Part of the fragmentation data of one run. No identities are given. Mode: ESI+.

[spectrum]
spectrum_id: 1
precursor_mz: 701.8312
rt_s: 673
| ProductMz | I(rel) |
| ---: | ---: |
| 679.461 | 86 |
| 665.444 | 79 |
| 491.320 | 73 |
| 467.311 | 88 |
| 447.292 | 96 |
| 438.288 | 88 |
| 433.277 | 75 |
| 409.270 | 75 |
| 175.136 | 77 |
| 117.096 | 100 |

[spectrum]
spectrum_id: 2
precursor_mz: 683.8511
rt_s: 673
| ProductMz | I(rel) |
| ---: | ---: |
| 679.458 | 99 |
| 621.420 | 74 |
| 563.379 | 77 |
| 505.336 | 85 |
| 467.312 | 84 |
| 447.294 | 100 |
| 438.290 | 89 |
| 409.270 | 70 |
| 389.253 | 85 |
| 117.095 | 76 |

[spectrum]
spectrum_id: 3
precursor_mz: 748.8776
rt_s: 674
| ProductMz | I(rel) |
| ---: | ---: |
| 747.009 | 48 |
| 737.506 | 63 |
| 504.330 | 67 |
| 475.305 | 64 |
| 447.296 | 60 |
| 446.285 | 65 |
| 175.137 | 87 |
| 157.124 | 49 |
| 117.095 | 100 |
| 115.080 | 50 |

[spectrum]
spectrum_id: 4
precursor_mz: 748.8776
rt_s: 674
| ProductMz | I(rel) |
| ---: | ---: |
| 737.498 | 68 |
| 679.461 | 74 |
| 475.309 | 67 |
| 467.315 | 86 |
| 417.270 | 82 |
| 409.273 | 69 |
| 389.256 | 74 |
| 175.135 | 65 |
| 117.096 | 100 |
| 99.086 | 72 |

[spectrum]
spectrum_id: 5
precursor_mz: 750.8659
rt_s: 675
| ProductMz | I(rel) |
| ---: | ---: |
| 737.502 | 77 |
| 621.419 | 89 |
| 504.331 | 92 |
| 467.319 | 74 |
| 447.294 | 100 |
| 446.290 | 96 |
| 438.295 | 96 |
| 417.269 | 85 |
| 389.253 | 86 |
| 117.095 | 76 |

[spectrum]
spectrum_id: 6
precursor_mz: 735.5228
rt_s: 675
| ProductMz | I(rel) |
| ---: | ---: |
| 686.808 | 89 |
| 621.421 | 76 |
| 525.350 | 87 |
| 505.335 | 85 |
| 496.336 | 82 |
| 482.318 | 89 |
| 467.310 | 86 |
| 453.296 | 100 |
| 447.296 | 82 |
| 117.096 | 80 |

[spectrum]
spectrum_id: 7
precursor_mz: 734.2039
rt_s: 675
| ProductMz | I(rel) |
| ---: | ---: |
| 687.139 | 68 |
| 563.375 | 57 |
| 482.316 | 65 |
| 453.299 | 51 |
| 409.269 | 89 |
| 389.256 | 67 |
| 380.254 | 74 |
| 226.955 | 57 |
| 175.139 | 67 |
| 117.096 | 100 |

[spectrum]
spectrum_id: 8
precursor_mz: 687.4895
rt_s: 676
| ProductMz | I(rel) |
| ---: | ---: |
| 679.461 | 88 |
| 621.420 | 78 |
| 563.377 | 65 |
| 505.336 | 74 |
| 496.331 | 69 |
| 467.311 | 92 |
| 447.292 | 88 |
| 438.291 | 100 |
| 409.269 | 97 |
| 389.252 | 81 |

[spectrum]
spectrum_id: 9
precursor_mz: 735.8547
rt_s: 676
| ProductMz | I(rel) |
| ---: | ---: |
| 679.456 | 83 |
| 511.337 | 70 |
| 505.335 | 68 |
| 477.305 | 69 |
| 467.314 | 68 |
| 447.297 | 68 |
| 409.268 | 70 |
| 175.138 | 74 |
| 117.094 | 100 |
| 99.085 | 78 |

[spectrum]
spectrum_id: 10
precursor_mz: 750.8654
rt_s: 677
| ProductMz | I(rel) |
| ---: | ---: |
| 621.423 | 64 |
| 505.334 | 69 |
| 496.329 | 65 |
| 475.307 | 78 |
| 467.311 | 100 |
| 446.288 | 74 |
| 417.263 | 73 |
| 409.270 | 80 |
| 157.126 | 65 |
| 117.095 | 80 |

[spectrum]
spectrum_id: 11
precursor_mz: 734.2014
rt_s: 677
| ProductMz | I(rel) |
| ---: | ---: |
| 535.340 | 66 |
| 482.318 | 60 |
| 467.311 | 95 |
| 453.292 | 64 |
| 447.292 | 63 |
| 438.290 | 76 |
| 389.251 | 65 |
| 226.955 | 62 |
| 175.138 | 87 |
| 117.095 | 100 |

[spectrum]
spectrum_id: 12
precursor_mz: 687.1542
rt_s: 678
| ProductMz | I(rel) |
| ---: | ---: |
| 679.461 | 88 |
| 621.418 | 75 |
| 505.333 | 80 |
| 496.333 | 80 |
| 467.309 | 100 |
| 447.293 | 94 |
| 438.291 | 96 |
| 409.269 | 85 |
| 389.254 | 91 |
| 117.095 | 69 |

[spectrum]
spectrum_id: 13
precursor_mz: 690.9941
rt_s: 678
| ProductMz | I(rel) |
| ---: | ---: |
| 688.723 | 4 |
| 688.472 | 12 |
| 688.220 | 8 |
| 688.143 | 26 |
| 687.971 | 5 |
| 687.806 | 65 |
| 687.473 | 100 |
| 687.139 | 19 |

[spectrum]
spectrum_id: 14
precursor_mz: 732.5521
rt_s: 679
| ProductMz | I(rel) |
| ---: | ---: |
| 679.466 | 90 |
| 496.329 | 85 |
| 482.317 | 79 |
| 467.308 | 91 |
| 453.296 | 90 |
| 447.292 | 77 |
| 438.291 | 74 |
| 409.269 | 70 |
| 175.137 | 72 |
| 117.095 | 100 |

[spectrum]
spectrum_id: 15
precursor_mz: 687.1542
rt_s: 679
| ProductMz | I(rel) |
| ---: | ---: |
| 679.460 | 78 |
| 621.419 | 71 |
| 563.376 | 58 |
| 505.335 | 69 |
| 496.333 | 71 |
| 467.313 | 74 |
| 447.295 | 98 |
| 438.290 | 100 |
| 409.269 | 87 |
| 389.252 | 65 |

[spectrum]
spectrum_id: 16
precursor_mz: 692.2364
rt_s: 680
| ProductMz | I(rel) |
| ---: | ---: |
| 689.450 | 79 |
| 688.718 | 82 |
| 688.476 | 70 |
| 679.466 | 72 |
| 674.699 | 96 |
| 496.832 | 68 |
| 496.339 | 78 |
| 226.955 | 83 |
| 175.138 | 74 |
| 117.095 | 100 |

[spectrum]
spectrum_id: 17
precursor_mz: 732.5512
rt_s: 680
| ProductMz | I(rel) |
| ---: | ---: |
| 709.476 | 57 |
| 569.377 | 64 |
| 505.338 | 54 |
| 467.313 | 51 |
| 453.298 | 56 |
| 424.272 | 63 |
| 409.268 | 77 |
| 395.251 | 55 |
| 175.136 | 75 |
| 117.095 | 100 |

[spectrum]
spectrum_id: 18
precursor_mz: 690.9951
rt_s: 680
| ProductMz | I(rel) |
| ---: | ---: |
| 689.442 | 3 |
| 688.719 | 6 |
| 688.471 | 13 |
| 688.216 | 7 |
| 688.141 | 23 |
| 687.964 | 6 |
| 687.809 | 61 |
| 687.473 | 100 |
| 687.138 | 19 |

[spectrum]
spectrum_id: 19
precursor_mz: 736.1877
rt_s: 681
| ProductMz | I(rel) |
| ---: | ---: |
| 511.340 | 75 |
| 496.333 | 71 |
| 482.315 | 100 |
| 453.297 | 62 |
| 447.298 | 85 |
| 424.276 | 75 |
| 409.271 | 65 |
| 395.256 | 77 |
| 389.250 | 66 |
| 117.095 | 85 |

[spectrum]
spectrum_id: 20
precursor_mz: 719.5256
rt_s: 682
| ProductMz | I(rel) |
| ---: | ---: |
| 717.507 | 58 |
| 679.464 | 65 |
| 563.380 | 69 |
| 496.334 | 90 |
| 491.318 | 58 |
| 438.292 | 67 |
| 433.281 | 72 |
| 409.269 | 69 |
| 175.137 | 65 |
| 117.095 | 100 |

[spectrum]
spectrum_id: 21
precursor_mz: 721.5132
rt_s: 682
| ProductMz | I(rel) |
| ---: | ---: |
| 703.225 | 66 |
| 496.334 | 74 |
| 489.322 | 97 |
| 467.310 | 71 |
| 460.307 | 100 |
| 447.299 | 90 |
| 431.283 | 79 |
| 409.271 | 67 |
| 402.263 | 83 |
| 117.095 | 76 |

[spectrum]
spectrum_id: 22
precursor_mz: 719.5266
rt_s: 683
| ProductMz | I(rel) |
| ---: | ---: |
| 679.469 | 65 |
| 525.354 | 74 |
| 505.340 | 100 |
| 496.333 | 81 |
| 467.312 | 63 |
| 438.294 | 73 |
| 409.269 | 63 |
| 175.138 | 77 |
| 157.128 | 69 |
| 117.096 | 96 |

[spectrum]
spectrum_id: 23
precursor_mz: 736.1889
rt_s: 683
| ProductMz | I(rel) |
| ---: | ---: |
| 733.492 | 81 |
| 733.237 | 64 |
| 732.993 | 64 |
| 511.338 | 73 |
| 505.341 | 63 |
| 467.308 | 63 |
| 453.294 | 75 |
| 424.278 | 61 |
| 175.137 | 67 |
| 117.096 | 100 |

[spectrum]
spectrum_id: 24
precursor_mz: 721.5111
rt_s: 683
| ProductMz | I(rel) |
| ---: | ---: |
| 496.333 | 88 |
| 489.322 | 94 |
| 467.310 | 75 |
| 447.293 | 83 |
| 438.289 | 83 |
| 431.283 | 100 |
| 402.260 | 98 |
| 389.251 | 78 |
| 373.240 | 79 |
| 117.097 | 85 |

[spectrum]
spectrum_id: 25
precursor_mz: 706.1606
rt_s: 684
| ProductMz | I(rel) |
| ---: | ---: |
| 703.977 | 32 |
| 703.730 | 61 |
| 703.478 | 92 |
| 703.225 | 100 |
| 702.978 | 69 |
| 687.137 | 25 |
| 496.333 | 29 |
| 467.311 | 24 |
| 447.296 | 34 |
| 409.272 | 24 |

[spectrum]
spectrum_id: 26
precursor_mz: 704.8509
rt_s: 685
| ProductMz | I(rel) |
| ---: | ---: |
| 703.227 | 100 |
| 702.978 | 74 |
| 701.812 | 27 |
| 679.458 | 26 |
| 525.352 | 27 |
| 467.311 | 33 |
| 447.294 | 36 |
| 409.270 | 28 |
| 389.249 | 30 |
| 117.095 | 30 |

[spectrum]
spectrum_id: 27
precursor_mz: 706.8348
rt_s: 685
| ProductMz | I(rel) |
| ---: | ---: |
| 703.727 | 100 |
| 703.480 | 99 |
| 703.227 | 90 |
| 679.462 | 47 |
| 621.420 | 53 |
| 467.312 | 60 |
| 447.294 | 57 |
| 438.289 | 71 |
| 409.269 | 57 |
| 389.252 | 51 |

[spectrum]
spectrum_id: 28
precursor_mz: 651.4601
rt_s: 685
| ProductMz | I(rel) |
| ---: | ---: |
| 649.427 | 100 |
| 648.440 | 75 |
| 612.407 | 59 |
| 554.868 | 61 |
| 525.345 | 60 |
| 497.330 | 53 |
| 438.795 | 63 |
| 226.955 | 55 |
| 133.089 | 57 |
| 117.096 | 64 |

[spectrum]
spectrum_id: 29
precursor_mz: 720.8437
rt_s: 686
| ProductMz | I(rel) |
| ---: | ---: |
| 679.459 | 84 |
| 563.379 | 89 |
| 505.337 | 81 |
| 489.324 | 89 |
| 460.305 | 97 |
| 447.295 | 94 |
| 438.291 | 98 |
| 433.282 | 70 |
| 431.281 | 100 |
| 117.096 | 91 |

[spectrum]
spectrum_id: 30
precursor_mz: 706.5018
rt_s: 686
| ProductMz | I(rel) |
| ---: | ---: |
| 703.730 | 50 |
| 703.479 | 100 |
| 703.230 | 87 |
| 702.977 | 67 |
| 679.460 | 53 |
| 563.378 | 50 |
| 467.312 | 63 |
| 447.295 | 56 |
| 438.291 | 59 |
| 409.269 | 72 |

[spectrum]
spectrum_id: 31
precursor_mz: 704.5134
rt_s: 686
| ProductMz | I(rel) |
| ---: | ---: |
| 702.980 | 100 |
| 679.461 | 61 |
| 621.423 | 45 |
| 563.379 | 55 |
| 496.334 | 55 |
| 467.310 | 53 |
| 447.297 | 64 |
| 438.291 | 68 |
| 389.252 | 51 |
| 117.096 | 57 |

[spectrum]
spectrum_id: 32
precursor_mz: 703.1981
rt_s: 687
| ProductMz | I(rel) |
| ---: | ---: |
| 679.466 | 69 |
| 621.417 | 63 |
| 563.379 | 66 |
| 505.337 | 76 |
| 496.334 | 81 |
| 467.310 | 71 |
| 447.297 | 67 |
| 438.290 | 83 |
| 409.269 | 100 |
| 117.096 | 58 |

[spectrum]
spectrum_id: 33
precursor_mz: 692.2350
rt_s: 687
| ProductMz | I(rel) |
| ---: | ---: |
| 689.460 | 79 |
| 688.969 | 76 |
| 688.464 | 67 |
| 679.463 | 64 |
| 525.352 | 57 |
| 467.315 | 59 |
| 438.293 | 61 |
| 409.268 | 91 |
| 226.955 | 100 |
| 216.926 | 77 |

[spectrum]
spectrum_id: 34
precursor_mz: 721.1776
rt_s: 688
| ProductMz | I(rel) |
| ---: | ---: |
| 679.464 | 87 |
| 665.447 | 100 |
| 621.418 | 81 |
| 467.310 | 99 |
| 460.302 | 84 |
| 447.297 | 88 |
| 438.288 | 99 |
| 431.284 | 86 |
| 409.268 | 95 |
| 402.262 | 84 |

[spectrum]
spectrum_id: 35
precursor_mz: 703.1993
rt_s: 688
| ProductMz | I(rel) |
| ---: | ---: |
| 679.462 | 74 |
| 621.419 | 65 |
| 505.333 | 72 |
| 496.331 | 72 |
| 467.308 | 83 |
| 447.294 | 100 |
| 438.288 | 94 |
| 409.269 | 66 |
| 380.250 | 72 |
| 117.095 | 68 |

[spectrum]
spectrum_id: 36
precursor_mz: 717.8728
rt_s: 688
| ProductMz | I(rel) |
| ---: | ---: |
| 679.461 | 73 |
| 621.418 | 73 |
| 505.333 | 79 |
| 489.321 | 69 |
| 460.301 | 83 |
| 447.294 | 89 |
| 438.290 | 100 |
| 433.280 | 81 |
| 431.280 | 90 |
| 175.137 | 72 |

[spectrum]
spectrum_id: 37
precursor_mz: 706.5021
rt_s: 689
| ProductMz | I(rel) |
| ---: | ---: |
| 703.473 | 71 |
| 703.227 | 73 |
| 679.459 | 88 |
| 621.419 | 80 |
| 505.334 | 76 |
| 496.329 | 87 |
| 467.311 | 99 |
| 447.294 | 94 |
| 438.290 | 100 |
| 409.269 | 91 |

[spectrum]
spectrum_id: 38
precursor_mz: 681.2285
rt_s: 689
| ProductMz | I(rel) |
| ---: | ---: |
| 679.461 | 100 |
| 678.449 | 89 |
| 677.966 | 70 |
| 677.717 | 70 |
| 554.372 | 74 |
| 496.327 | 83 |
| 467.308 | 73 |
| 409.266 | 75 |
| 175.136 | 73 |
| 117.094 | 94 |

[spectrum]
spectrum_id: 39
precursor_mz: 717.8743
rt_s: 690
| ProductMz | I(rel) |
| ---: | ---: |
| 525.353 | 71 |
| 489.321 | 77 |
| 467.309 | 90 |
| 460.302 | 100 |
| 438.290 | 63 |
| 433.280 | 69 |
| 431.281 | 73 |
| 409.271 | 64 |
| 380.248 | 63 |
| 117.095 | 74 |

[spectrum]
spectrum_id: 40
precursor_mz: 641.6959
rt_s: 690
| ProductMz | I(rel) |
| ---: | ---: |
| 635.436 | 100 |
| 569.374 | 92 |
| 540.352 | 81 |
| 525.352 | 85 |
| 496.342 | 86 |
| 438.296 | 77 |
| 409.269 | 82 |
| 389.251 | 93 |
| 216.927 | 81 |
| 81.036 | 85 |

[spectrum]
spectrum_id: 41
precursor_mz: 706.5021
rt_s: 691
| ProductMz | I(rel) |
| ---: | ---: |
| 679.460 | 64 |
| 621.419 | 58 |
| 563.379 | 58 |
| 505.335 | 67 |
| 496.332 | 63 |
| 467.310 | 81 |
| 447.295 | 81 |
| 438.290 | 100 |
| 409.269 | 87 |
| 389.253 | 64 |

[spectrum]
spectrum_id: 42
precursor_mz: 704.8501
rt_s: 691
| ProductMz | I(rel) |
| ---: | ---: |
| 703.229 | 84 |
| 679.464 | 73 |
| 621.419 | 77 |
| 505.336 | 81 |
| 467.310 | 81 |
| 447.297 | 100 |
| 438.292 | 80 |
| 409.272 | 76 |
| 389.254 | 76 |
| 380.248 | 70 |

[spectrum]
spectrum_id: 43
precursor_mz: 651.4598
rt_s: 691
| ProductMz | I(rel) |
| ---: | ---: |
| 648.443 | 100 |
| 554.373 | 57 |
| 525.863 | 62 |
| 505.329 | 65 |
| 475.301 | 59 |
| 467.310 | 87 |
| 447.302 | 54 |
| 226.959 | 79 |
| 216.925 | 58 |
| 117.096 | 80 |

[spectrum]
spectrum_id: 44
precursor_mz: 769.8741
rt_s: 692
| ProductMz | I(rel) |
| ---: | ---: |
| 737.502 | 61 |
| 679.465 | 74 |
| 504.332 | 74 |
| 447.293 | 62 |
| 438.290 | 62 |
| 409.270 | 63 |
| 388.243 | 81 |
| 226.955 | 100 |
| 117.097 | 73 |
| 99.086 | 75 |

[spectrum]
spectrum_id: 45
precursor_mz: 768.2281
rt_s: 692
| ProductMz | I(rel) |
| ---: | ---: |
| 621.423 | 53 |
| 562.373 | 63 |
| 475.311 | 68 |
| 417.268 | 73 |
| 409.268 | 71 |
| 388.244 | 57 |
| 226.957 | 100 |
| 175.138 | 61 |
| 157.126 | 55 |
| 117.097 | 70 |

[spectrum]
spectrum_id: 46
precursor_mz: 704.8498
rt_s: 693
| ProductMz | I(rel) |
| ---: | ---: |
| 679.460 | 90 |
| 621.418 | 76 |
| 563.378 | 73 |
| 505.334 | 67 |
| 496.332 | 63 |
| 467.311 | 75 |
| 447.293 | 100 |
| 438.288 | 82 |
| 409.269 | 71 |
| 389.254 | 70 |

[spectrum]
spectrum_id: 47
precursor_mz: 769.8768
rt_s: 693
| ProductMz | I(rel) |
| ---: | ---: |
| 737.497 | 63 |
| 533.351 | 74 |
| 525.351 | 69 |
| 505.337 | 79 |
| 496.330 | 70 |
| 475.307 | 66 |
| 447.292 | 64 |
| 409.270 | 83 |
| 380.246 | 72 |
| 226.954 | 100 |

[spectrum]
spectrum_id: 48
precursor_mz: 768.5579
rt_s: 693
| ProductMz | I(rel) |
| ---: | ---: |
| 737.500 | 77 |
| 621.424 | 72 |
| 563.378 | 70 |
| 475.308 | 92 |
| 447.297 | 77 |
| 409.268 | 75 |
| 389.254 | 67 |
| 226.956 | 100 |
| 175.136 | 67 |
| 117.096 | 87 |

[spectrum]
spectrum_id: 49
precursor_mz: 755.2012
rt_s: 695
| ProductMz | I(rel) |
| ---: | ---: |
| 737.496 | 82 |
| 706.487 | 82 |
| 511.339 | 72 |
| 505.332 | 71 |
| 482.313 | 86 |
| 467.307 | 100 |
| 447.292 | 96 |
| 424.275 | 84 |
| 409.268 | 74 |
| 117.095 | 93 |

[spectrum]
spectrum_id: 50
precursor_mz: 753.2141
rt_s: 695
| ProductMz | I(rel) |
| ---: | ---: |
| 751.254 | 67 |
| 751.011 | 100 |
| 750.758 | 81 |
| 750.506 | 88 |
| 706.485 | 78 |
| 482.315 | 65 |
| 447.295 | 74 |
| 424.270 | 75 |
| 175.136 | 68 |
| 117.094 | 72 |

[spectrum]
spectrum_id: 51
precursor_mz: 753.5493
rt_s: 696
| ProductMz | I(rel) |
| ---: | ---: |
| 750.759 | 90 |
| 750.507 | 83 |
| 709.469 | 68 |
| 706.489 | 83 |
| 482.315 | 88 |
| 453.298 | 79 |
| 447.295 | 78 |
| 419.266 | 69 |
| 175.135 | 100 |
| 117.096 | 96 |

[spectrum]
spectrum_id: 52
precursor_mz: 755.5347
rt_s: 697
| ProductMz | I(rel) |
| ---: | ---: |
| 706.823 | 66 |
| 706.478 | 79 |
| 679.465 | 67 |
| 621.416 | 70 |
| 563.368 | 65 |
| 511.335 | 67 |
| 467.814 | 68 |
| 467.315 | 94 |
| 447.290 | 100 |
| 438.287 | 63 |

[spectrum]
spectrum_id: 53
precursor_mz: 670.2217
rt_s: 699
| ProductMz | I(rel) |
| ---: | ---: |
| 668.206 | 17 |
| 667.954 | 35 |
| 667.705 | 47 |
| 667.448 | 86 |
| 667.199 | 100 |
| 666.949 | 64 |
| 666.710 | 22 |
| 525.354 | 21 |
| 226.956 | 25 |
| 158.969 | 18 |

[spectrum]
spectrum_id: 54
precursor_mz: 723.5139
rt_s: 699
| ProductMz | I(rel) |
| ---: | ---: |
| 721.832 | 26 |
| 721.494 | 51 |
| 721.159 | 100 |
| 720.828 | 69 |
| 706.150 | 19 |
| 563.375 | 17 |
| 467.309 | 18 |
| 175.137 | 26 |
| 117.094 | 15 |
| 87.048 | 23 |

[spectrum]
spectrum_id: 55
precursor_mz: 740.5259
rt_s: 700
| ProductMz | I(rel) |
| ---: | ---: |
| 737.503 | 90 |
| 723.484 | 84 |
| 563.379 | 100 |
| 505.335 | 80 |
| 489.324 | 85 |
| 460.807 | 95 |
| 438.290 | 96 |
| 431.281 | 82 |
| 186.127 | 98 |
| 175.138 | 86 |

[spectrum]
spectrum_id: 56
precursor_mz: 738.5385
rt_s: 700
| ProductMz | I(rel) |
| ---: | ---: |
| 736.497 | 65 |
| 736.001 | 58 |
| 735.495 | 100 |
| 679.452 | 57 |
| 496.335 | 92 |
| 460.305 | 62 |
| 409.273 | 68 |
| 389.253 | 58 |
| 226.956 | 64 |
| 117.095 | 64 |

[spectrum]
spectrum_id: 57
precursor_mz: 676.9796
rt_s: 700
| ProductMz | I(rel) |
| ---: | ---: |
| 675.450 | 90 |
| 583.893 | 78 |
| 526.346 | 73 |
| 525.352 | 100 |
| 496.328 | 67 |
| 467.315 | 78 |
| 438.292 | 70 |
| 409.267 | 68 |
| 389.251 | 68 |
| 117.096 | 84 |

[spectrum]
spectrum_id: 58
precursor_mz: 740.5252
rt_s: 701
| ProductMz | I(rel) |
| ---: | ---: |
| 723.491 | 100 |
| 491.323 | 86 |
| 489.322 | 85 |
| 467.309 | 75 |
| 460.301 | 84 |
| 433.281 | 78 |
| 431.286 | 92 |
| 409.271 | 83 |
| 373.242 | 78 |
| 117.096 | 94 |

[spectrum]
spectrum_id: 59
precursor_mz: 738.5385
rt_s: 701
| ProductMz | I(rel) |
| ---: | ---: |
| 736.740 | 73 |
| 736.486 | 100 |
| 735.492 | 87 |
| 735.451 | 71 |
| 679.467 | 79 |
| 447.294 | 76 |
| 438.291 | 68 |
| 431.283 | 75 |
| 389.255 | 71 |
| 117.095 | 86 |

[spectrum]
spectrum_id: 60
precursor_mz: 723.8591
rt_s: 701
| ProductMz | I(rel) |
| ---: | ---: |
| 721.488 | 66 |
| 721.158 | 100 |
| 720.831 | 70 |
| 706.484 | 62 |
| 496.333 | 61 |
| 467.814 | 59 |
| 438.291 | 71 |
| 409.270 | 67 |
| 117.096 | 60 |
| 87.050 | 58 |

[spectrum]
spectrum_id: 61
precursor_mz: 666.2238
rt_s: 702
| ProductMz | I(rel) |
| ---: | ---: |
| 554.369 | 45 |
| 525.351 | 52 |
| 496.328 | 60 |
| 447.294 | 42 |
| 438.286 | 53 |
| 409.270 | 51 |
| 380.245 | 57 |
| 226.954 | 100 |
| 158.968 | 45 |
| 87.050 | 41 |

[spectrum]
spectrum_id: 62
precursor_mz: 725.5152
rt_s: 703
| ProductMz | I(rel) |
| ---: | ---: |
| 679.457 | 70 |
| 621.419 | 72 |
| 525.357 | 69 |
| 505.332 | 98 |
| 496.334 | 76 |
| 467.809 | 70 |
| 467.311 | 94 |
| 447.294 | 95 |
| 438.289 | 100 |
| 380.250 | 75 |

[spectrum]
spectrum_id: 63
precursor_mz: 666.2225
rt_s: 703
| ProductMz | I(rel) |
| ---: | ---: |
| 663.436 | 50 |
| 621.420 | 44 |
| 583.394 | 55 |
| 504.333 | 49 |
| 496.335 | 46 |
| 447.293 | 59 |
| 438.790 | 46 |
| 438.296 | 75 |
| 226.954 | 100 |
| 117.095 | 46 |

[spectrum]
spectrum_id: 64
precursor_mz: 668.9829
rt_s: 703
| ProductMz | I(rel) |
| ---: | ---: |
| 667.448 | 97 |
| 667.198 | 100 |
| 666.946 | 79 |
| 666.713 | 30 |
| 666.459 | 58 |
| 666.209 | 48 |
| 665.957 | 46 |
| 446.289 | 9 |
| 226.955 | 27 |
| 87.048 | 8 |

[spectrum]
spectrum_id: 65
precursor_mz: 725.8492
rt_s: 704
| ProductMz | I(rel) |
| ---: | ---: |
| 706.487 | 63 |
| 505.332 | 72 |
| 496.331 | 94 |
| 467.310 | 87 |
| 447.294 | 73 |
| 438.789 | 65 |
| 438.288 | 85 |
| 409.266 | 100 |
| 389.251 | 80 |
| 380.245 | 85 |

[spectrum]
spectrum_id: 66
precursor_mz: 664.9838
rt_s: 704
| ProductMz | I(rel) |
| ---: | ---: |
| 525.351 | 64 |
| 496.834 | 60 |
| 496.334 | 53 |
| 467.314 | 69 |
| 447.292 | 81 |
| 446.290 | 61 |
| 409.270 | 53 |
| 380.246 | 51 |
| 226.955 | 100 |
| 158.968 | 77 |

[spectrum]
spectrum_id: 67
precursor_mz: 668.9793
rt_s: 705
| ProductMz | I(rel) |
| ---: | ---: |
| 667.445 | 76 |
| 667.193 | 100 |
| 667.103 | 10 |
| 666.945 | 68 |
| 666.707 | 33 |
| 666.455 | 47 |
| 666.205 | 54 |
| 665.951 | 37 |
| 583.400 | 10 |
| 226.954 | 21 |

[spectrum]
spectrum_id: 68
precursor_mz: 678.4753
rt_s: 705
| ProductMz | I(rel) |
| ---: | ---: |
| 676.962 | 100 |
| 675.953 | 38 |
| 675.457 | 27 |
| 613.400 | 28 |
| 583.391 | 28 |
| 496.327 | 33 |
| 489.319 | 30 |
| 467.311 | 27 |
| 409.269 | 34 |
| 389.249 | 31 |

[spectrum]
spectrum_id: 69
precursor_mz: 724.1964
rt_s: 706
| ProductMz | I(rel) |
| ---: | ---: |
| 679.454 | 76 |
| 621.415 | 87 |
| 496.330 | 75 |
| 467.308 | 98 |
| 447.293 | 100 |
| 438.790 | 74 |
| 438.290 | 74 |
| 409.268 | 89 |
| 175.136 | 78 |
| 117.095 | 84 |

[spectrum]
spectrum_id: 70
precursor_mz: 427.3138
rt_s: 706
| ProductMz | I(rel) |
| ---: | ---: |
| 425.284 | 23 |
| 226.955 | 55 |
| 163.003 | 25 |
| 158.968 | 100 |
| 90.979 | 57 |

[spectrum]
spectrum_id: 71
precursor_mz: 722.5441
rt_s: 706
| ProductMz | I(rel) |
| ---: | ---: |
| 679.453 | 72 |
| 496.330 | 74 |
| 467.305 | 100 |
| 447.292 | 97 |
| 438.291 | 99 |
| 409.269 | 92 |
| 389.250 | 83 |
| 380.246 | 70 |
| 175.137 | 64 |
| 117.095 | 65 |

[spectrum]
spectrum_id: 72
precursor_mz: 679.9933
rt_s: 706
| ProductMz | I(rel) |
| ---: | ---: |
| 678.452 | 86 |
| 678.198 | 100 |
| 677.951 | 79 |
| 677.712 | 30 |
| 677.464 | 47 |
| 677.408 | 60 |
| 677.210 | 56 |
| 676.960 | 45 |
| 667.189 | 12 |
| 409.269 | 11 |

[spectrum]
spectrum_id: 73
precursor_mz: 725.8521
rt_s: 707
| ProductMz | I(rel) |
| ---: | ---: |
| 679.457 | 92 |
| 563.373 | 78 |
| 525.351 | 80 |
| 496.332 | 92 |
| 467.309 | 98 |
| 447.293 | 87 |
| 438.289 | 100 |
| 409.269 | 85 |
| 389.251 | 71 |
| 117.096 | 85 |

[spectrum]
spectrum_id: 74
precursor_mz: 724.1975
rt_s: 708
| ProductMz | I(rel) |
| ---: | ---: |
| 563.376 | 78 |
| 505.334 | 76 |
| 496.331 | 90 |
| 467.312 | 100 |
| 447.292 | 77 |
| 438.289 | 98 |
| 409.269 | 85 |
| 389.251 | 78 |
| 175.137 | 74 |
| 117.094 | 97 |

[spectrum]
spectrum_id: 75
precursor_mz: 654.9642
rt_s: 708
| ProductMz | I(rel) |
| ---: | ---: |
| 651.440 | 56 |
| 634.432 | 58 |
| 569.377 | 93 |
| 540.361 | 100 |
| 460.305 | 65 |
| 453.293 | 73 |
| 226.952 | 65 |
| 216.925 | 55 |
| 117.094 | 58 |
| 89.064 | 63 |

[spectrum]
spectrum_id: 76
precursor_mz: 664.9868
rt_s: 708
| ProductMz | I(rel) |
| ---: | ---: |
| 583.897 | 64 |
| 563.367 | 70 |
| 554.372 | 68 |
| 525.354 | 69 |
| 496.327 | 66 |
| 467.311 | 79 |
| 409.265 | 70 |
| 380.246 | 85 |
| 226.955 | 100 |
| 117.096 | 84 |

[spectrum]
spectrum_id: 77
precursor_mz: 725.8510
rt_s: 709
| ProductMz | I(rel) |
| ---: | ---: |
| 621.419 | 61 |
| 525.354 | 62 |
| 505.337 | 62 |
| 496.334 | 67 |
| 467.311 | 91 |
| 447.296 | 86 |
| 438.292 | 100 |
| 409.271 | 75 |
| 389.253 | 74 |
| 380.250 | 57 |

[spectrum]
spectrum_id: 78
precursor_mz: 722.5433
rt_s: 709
| ProductMz | I(rel) |
| ---: | ---: |
| 679.463 | 72 |
| 621.422 | 73 |
| 563.375 | 74 |
| 505.336 | 74 |
| 496.332 | 86 |
| 467.311 | 93 |
| 447.296 | 83 |
| 438.291 | 100 |
| 409.271 | 88 |
| 389.254 | 67 |

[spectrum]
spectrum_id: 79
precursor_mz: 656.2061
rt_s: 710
| ProductMz | I(rel) |
| ---: | ---: |
| 654.436 | 70 |
| 605.405 | 69 |
| 569.380 | 70 |
| 525.355 | 77 |
| 467.306 | 84 |
| 438.286 | 84 |
| 424.268 | 77 |
| 409.262 | 87 |
| 226.957 | 100 |
| 117.097 | 74 |

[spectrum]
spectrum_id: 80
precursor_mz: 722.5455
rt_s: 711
| ProductMz | I(rel) |
| ---: | ---: |
| 621.420 | 70 |
| 563.378 | 70 |
| 525.355 | 85 |
| 505.339 | 73 |
| 496.334 | 100 |
| 467.310 | 96 |
| 447.296 | 85 |
| 438.291 | 89 |
| 409.269 | 82 |
| 389.252 | 82 |

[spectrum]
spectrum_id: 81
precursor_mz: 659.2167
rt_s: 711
| ProductMz | I(rel) |
| ---: | ---: |
| 657.437 | 8 |
| 656.946 | 30 |
| 656.696 | 56 |
| 656.443 | 100 |
| 656.193 | 97 |
| 655.940 | 59 |
| 554.372 | 9 |
| 496.331 | 8 |
| 438.291 | 8 |
| 226.956 | 7 |

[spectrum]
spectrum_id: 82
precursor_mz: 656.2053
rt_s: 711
| ProductMz | I(rel) |
| ---: | ---: |
| 525.349 | 69 |
| 496.340 | 100 |
| 482.320 | 60 |
| 467.308 | 63 |
| 453.297 | 69 |
| 438.293 | 62 |
| 431.283 | 81 |
| 409.266 | 79 |
| 158.968 | 60 |
| 117.096 | 75 |

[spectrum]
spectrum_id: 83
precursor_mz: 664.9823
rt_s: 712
| ProductMz | I(rel) |
| ---: | ---: |
| 662.464 | 56 |
| 554.873 | 72 |
| 554.381 | 73 |
| 496.833 | 65 |
| 496.335 | 57 |
| 467.310 | 56 |
| 438.794 | 54 |
| 380.254 | 67 |
| 226.955 | 100 |
| 158.966 | 54 |

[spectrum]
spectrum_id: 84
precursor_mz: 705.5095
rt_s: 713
| ProductMz | I(rel) |
| ---: | ---: |
| 703.973 | 90 |
| 703.722 | 100 |
| 703.478 | 65 |
| 703.236 | 29 |
| 702.981 | 39 |
| 702.733 | 62 |
| 702.481 | 37 |
| 496.326 | 20 |
| 226.954 | 49 |
| 158.968 | 17 |

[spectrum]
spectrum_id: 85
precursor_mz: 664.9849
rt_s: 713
| ProductMz | I(rel) |
| ---: | ---: |
| 661.786 | 46 |
| 554.377 | 92 |
| 525.854 | 47 |
| 525.348 | 59 |
| 467.307 | 65 |
| 438.294 | 64 |
| 409.265 | 48 |
| 226.954 | 100 |
| 117.096 | 47 |
| 90.981 | 49 |

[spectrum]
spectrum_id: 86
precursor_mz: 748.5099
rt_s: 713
| ProductMz | I(rel) |
| ---: | ---: |
| 745.851 | 9 |
| 745.510 | 20 |
| 745.171 | 41 |
| 744.837 | 49 |
| 744.501 | 9 |
| 726.839 | 14 |
| 726.505 | 44 |
| 726.166 | 68 |
| 725.835 | 100 |
| 725.500 | 90 |

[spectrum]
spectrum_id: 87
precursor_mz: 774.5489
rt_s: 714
| ProductMz | I(rel) |
| ---: | ---: |
| 737.496 | 48 |
| 726.167 | 61 |
| 725.838 | 100 |
| 725.491 | 90 |
| 709.465 | 43 |
| 540.354 | 54 |
| 453.295 | 42 |
| 438.288 | 74 |
| 409.269 | 43 |
| 226.953 | 96 |

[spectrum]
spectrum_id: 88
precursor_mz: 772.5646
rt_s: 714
| ProductMz | I(rel) |
| ---: | ---: |
| 767.510 | 36 |
| 725.830 | 61 |
| 725.499 | 85 |
| 482.320 | 43 |
| 467.309 | 36 |
| 362.930 | 37 |
| 226.954 | 100 |
| 175.135 | 38 |
| 157.126 | 37 |
| 117.095 | 63 |

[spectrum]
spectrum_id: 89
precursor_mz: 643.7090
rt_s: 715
| ProductMz | I(rel) |
| ---: | ---: |
| 641.939 | 25 |
| 641.903 | 23 |
| 641.419 | 69 |
| 640.911 | 81 |
| 640.404 | 100 |
| 504.327 | 18 |
| 496.334 | 20 |
| 431.286 | 23 |
| 117.097 | 23 |
| 90.982 | 19 |

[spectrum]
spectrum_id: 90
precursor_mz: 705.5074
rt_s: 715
| ProductMz | I(rel) |
| ---: | ---: |
| 703.971 | 76 |
| 703.720 | 100 |
| 703.471 | 72 |
| 703.231 | 13 |
| 702.978 | 42 |
| 702.731 | 35 |
| 702.480 | 30 |
| 226.955 | 35 |
| 158.967 | 15 |
| 117.095 | 15 |

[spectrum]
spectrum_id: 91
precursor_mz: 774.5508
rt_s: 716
| ProductMz | I(rel) |
| ---: | ---: |
| 772.525 | 64 |
| 726.158 | 94 |
| 725.832 | 100 |
| 725.500 | 96 |
| 621.418 | 64 |
| 540.354 | 73 |
| 482.312 | 89 |
| 395.254 | 64 |
| 226.955 | 82 |
| 157.125 | 76 |

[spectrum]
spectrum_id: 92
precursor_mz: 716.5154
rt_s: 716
| ProductMz | I(rel) |
| ---: | ---: |
| 714.974 | 57 |
| 714.725 | 100 |
| 714.479 | 75 |
| 714.227 | 26 |
| 713.987 | 70 |
| 713.734 | 73 |
| 713.485 | 56 |
| 496.328 | 23 |
| 438.286 | 40 |
| 117.093 | 28 |

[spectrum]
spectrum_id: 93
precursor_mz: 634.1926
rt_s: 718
| ProductMz | I(rel) |
| ---: | ---: |
| 632.413 | 11 |
| 631.399 | 14 |
| 519.334 | 6 |
| 518.338 | 6 |
| 467.312 | 9 |
| 374.226 | 7 |
| 294.944 | 8 |
| 226.955 | 100 |
| 158.968 | 28 |
| 90.980 | 13 |

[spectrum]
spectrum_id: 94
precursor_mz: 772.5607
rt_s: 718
| ProductMz | I(rel) |
| ---: | ---: |
| 725.838 | 50 |
| 511.337 | 48 |
| 453.302 | 59 |
| 438.796 | 49 |
| 424.274 | 63 |
| 409.271 | 56 |
| 362.928 | 51 |
| 226.954 | 100 |
| 157.126 | 71 |
| 117.096 | 68 |

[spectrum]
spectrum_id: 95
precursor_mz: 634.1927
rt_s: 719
| ProductMz | I(rel) |
| ---: | ---: |
| 632.414 | 17 |
| 631.406 | 30 |
| 611.402 | 9 |
| 511.334 | 9 |
| 496.333 | 8 |
| 467.311 | 18 |
| 298.979 | 9 |
| 226.957 | 100 |
| 158.968 | 43 |
| 90.980 | 14 |

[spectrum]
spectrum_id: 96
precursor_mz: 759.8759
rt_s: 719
| ProductMz | I(rel) |
| ---: | ---: |
| 756.992 | 80 |
| 756.494 | 96 |
| 723.491 | 65 |
| 496.332 | 74 |
| 489.323 | 82 |
| 460.303 | 89 |
| 402.259 | 70 |
| 313.203 | 60 |
| 226.954 | 100 |
| 117.095 | 73 |

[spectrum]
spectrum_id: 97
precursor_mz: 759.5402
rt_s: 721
| ProductMz | I(rel) |
| ---: | ---: |
| 756.493 | 74 |
| 496.326 | 69 |
| 467.311 | 100 |
| 447.300 | 82 |
| 438.291 | 81 |
| 409.272 | 71 |
| 375.244 | 69 |
| 226.953 | 67 |
| 175.138 | 77 |
| 117.094 | 75 |

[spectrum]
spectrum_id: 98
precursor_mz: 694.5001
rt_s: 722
| ProductMz | I(rel) |
| ---: | ---: |
| 692.963 | 78 |
| 692.716 | 100 |
| 692.466 | 83 |
| 692.222 | 12 |
| 691.971 | 15 |
| 691.464 | 17 |
| 525.351 | 14 |
| 496.328 | 18 |
| 226.955 | 18 |
| 216.924 | 15 |

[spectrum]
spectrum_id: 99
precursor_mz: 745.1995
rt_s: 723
| ProductMz | I(rel) |
| ---: | ---: |
| 743.256 | 100 |
| 725.829 | 52 |
| 679.459 | 52 |
| 496.831 | 56 |
| 496.330 | 76 |
| 467.309 | 73 |
| 438.291 | 72 |
| 409.267 | 47 |
| 389.251 | 49 |
| 117.094 | 56 |

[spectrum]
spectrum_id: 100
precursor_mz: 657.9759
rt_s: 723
| ProductMz | I(rel) |
| ---: | ---: |
| 656.434 | 60 |
| 656.197 | 47 |
| 655.934 | 100 |
| 621.413 | 34 |
| 525.351 | 44 |
| 467.310 | 30 |
| 447.296 | 36 |
| 226.955 | 63 |
| 216.927 | 42 |
| 158.969 | 34 |

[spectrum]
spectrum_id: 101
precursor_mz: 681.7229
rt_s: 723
| ProductMz | I(rel) |
| ---: | ---: |
| 679.458 | 100 |
| 678.412 | 55 |
| 620.421 | 35 |
| 562.359 | 33 |
| 540.360 | 40 |
| 496.333 | 52 |
| 475.309 | 37 |
| 446.287 | 58 |
| 226.951 | 40 |
| 117.095 | 46 |

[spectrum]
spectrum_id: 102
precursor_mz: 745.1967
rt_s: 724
| ProductMz | I(rel) |
| ---: | ---: |
| 743.497 | 54 |
| 743.006 | 46 |
| 737.501 | 61 |
| 563.377 | 45 |
| 467.310 | 79 |
| 447.291 | 82 |
| 438.290 | 100 |
| 409.268 | 46 |
| 175.137 | 45 |
| 117.095 | 70 |

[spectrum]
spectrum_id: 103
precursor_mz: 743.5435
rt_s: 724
| ProductMz | I(rel) |
| ---: | ---: |
| 740.498 | 100 |
| 740.252 | 85 |
| 737.498 | 63 |
| 563.375 | 78 |
| 505.336 | 61 |
| 496.332 | 72 |
| 467.314 | 72 |
| 447.291 | 61 |
| 438.288 | 85 |
| 409.262 | 61 |

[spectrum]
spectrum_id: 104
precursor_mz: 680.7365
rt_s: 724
| ProductMz | I(rel) |
| ---: | ---: |
| 678.419 | 70 |
| 677.718 | 30 |
| 677.416 | 100 |
| 677.212 | 68 |
| 666.209 | 31 |
| 612.416 | 32 |
| 554.365 | 30 |
| 233.178 | 27 |
| 226.953 | 35 |
| 115.081 | 30 |

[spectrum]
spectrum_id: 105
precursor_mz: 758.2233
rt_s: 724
| ProductMz | I(rel) |
| ---: | ---: |
| 756.502 | 100 |
| 754.765 | 77 |
| 754.512 | 81 |
| 723.476 | 68 |
| 467.311 | 86 |
| 460.301 | 74 |
| 438.285 | 67 |
| 389.257 | 65 |
| 226.952 | 67 |
| 175.137 | 75 |

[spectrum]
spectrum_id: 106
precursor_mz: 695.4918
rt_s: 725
| ProductMz | I(rel) |
| ---: | ---: |
| 693.469 | 31 |
| 693.214 | 48 |
| 692.966 | 93 |
| 692.715 | 100 |
| 692.463 | 83 |
| 681.457 | 26 |
| 525.352 | 24 |
| 496.831 | 19 |
| 226.955 | 27 |
| 117.095 | 21 |

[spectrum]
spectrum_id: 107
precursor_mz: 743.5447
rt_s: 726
| ProductMz | I(rel) |
| ---: | ---: |
| 563.376 | 81 |
| 554.376 | 71 |
| 505.333 | 99 |
| 496.330 | 100 |
| 467.313 | 79 |
| 447.292 | 100 |
| 438.288 | 91 |
| 409.270 | 72 |
| 175.137 | 100 |
| 157.126 | 90 |

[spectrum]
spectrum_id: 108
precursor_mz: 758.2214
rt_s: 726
| ProductMz | I(rel) |
| ---: | ---: |
| 756.496 | 100 |
| 754.770 | 67 |
| 525.350 | 75 |
| 518.346 | 68 |
| 467.311 | 67 |
| 447.294 | 60 |
| 226.954 | 84 |
| 175.137 | 67 |
| 117.095 | 65 |
| 87.048 | 58 |

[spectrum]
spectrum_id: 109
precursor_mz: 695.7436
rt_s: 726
| ProductMz | I(rel) |
| ---: | ---: |
| 693.462 | 22 |
| 693.218 | 37 |
| 692.968 | 65 |
| 692.718 | 100 |
| 692.471 | 58 |
| 525.357 | 19 |
| 438.291 | 18 |
| 380.253 | 21 |
| 226.957 | 32 |
| 186.129 | 18 |

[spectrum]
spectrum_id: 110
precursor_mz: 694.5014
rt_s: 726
| ProductMz | I(rel) |
| ---: | ---: |
| 692.966 | 92 |
| 692.715 | 100 |
| 692.466 | 94 |
| 691.975 | 17 |
| 691.728 | 22 |
| 691.479 | 33 |
| 525.853 | 19 |
| 496.329 | 17 |
| 226.954 | 36 |
| 216.923 | 20 |

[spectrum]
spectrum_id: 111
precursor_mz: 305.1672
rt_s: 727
| ProductMz | I(rel) |
| ---: | ---: |
| 303.145 | 60 |
| 212.241 | 100 |
| 91.058 | 73 |

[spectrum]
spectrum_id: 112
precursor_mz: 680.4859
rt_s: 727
| ProductMz | I(rel) |
| ---: | ---: |
| 678.432 | 38 |
| 677.713 | 26 |
| 677.465 | 100 |
| 677.408 | 90 |
| 677.209 | 40 |
| 676.963 | 24 |
| 666.209 | 31 |
| 659.960 | 24 |
| 409.273 | 25 |
| 226.952 | 31 |

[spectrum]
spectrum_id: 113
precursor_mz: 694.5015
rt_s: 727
| ProductMz | I(rel) |
| ---: | ---: |
| 692.962 | 68 |
| 692.717 | 86 |
| 692.464 | 100 |
| 692.218 | 22 |
| 691.977 | 29 |
| 691.730 | 20 |
| 691.474 | 40 |
| 681.456 | 21 |
| 226.955 | 23 |
| 87.049 | 18 |

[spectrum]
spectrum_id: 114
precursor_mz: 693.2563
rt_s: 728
| ProductMz | I(rel) |
| ---: | ---: |
| 691.721 | 100 |
| 691.468 | 57 |
| 554.372 | 52 |
| 525.350 | 51 |
| 496.332 | 51 |
| 467.311 | 50 |
| 438.285 | 62 |
| 226.956 | 61 |
| 175.136 | 63 |
| 117.095 | 43 |

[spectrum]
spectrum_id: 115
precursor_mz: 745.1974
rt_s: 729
| ProductMz | I(rel) |
| ---: | ---: |
| 737.506 | 83 |
| 679.459 | 78 |
| 621.419 | 64 |
| 563.379 | 63 |
| 525.353 | 65 |
| 496.332 | 70 |
| 467.311 | 100 |
| 447.296 | 77 |
| 438.291 | 88 |
| 409.271 | 77 |

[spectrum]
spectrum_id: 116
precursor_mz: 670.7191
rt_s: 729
| ProductMz | I(rel) |
| ---: | ---: |
| 606.396 | 68 |
| 497.320 | 70 |
| 490.311 | 74 |
| 417.265 | 67 |
| 352.832 | 72 |
| 226.955 | 81 |
| 216.926 | 81 |
| 157.125 | 67 |
| 117.093 | 100 |
| 87.049 | 88 |

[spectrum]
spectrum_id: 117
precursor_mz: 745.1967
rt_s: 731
| ProductMz | I(rel) |
| ---: | ---: |
| 737.504 | 72 |
| 621.422 | 60 |
| 525.351 | 51 |
| 496.332 | 56 |
| 467.314 | 61 |
| 447.298 | 58 |
| 438.292 | 100 |
| 409.272 | 76 |
| 389.253 | 56 |
| 380.249 | 63 |

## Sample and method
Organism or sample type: Mus musculus
Mass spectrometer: impact
Study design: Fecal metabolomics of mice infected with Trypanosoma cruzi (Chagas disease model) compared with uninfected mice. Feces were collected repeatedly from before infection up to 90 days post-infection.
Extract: 50% methanol
Method: LC-MS C18 positive ESI, maXis Impact
Treatment: Trypanosoma cruzi infection (CL+Luc)
Time: day 0 post-infection
Latitude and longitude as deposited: 32.84 N, 117.26 W
Infection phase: pre
Health: Chagas disease (infected)
Material: feces
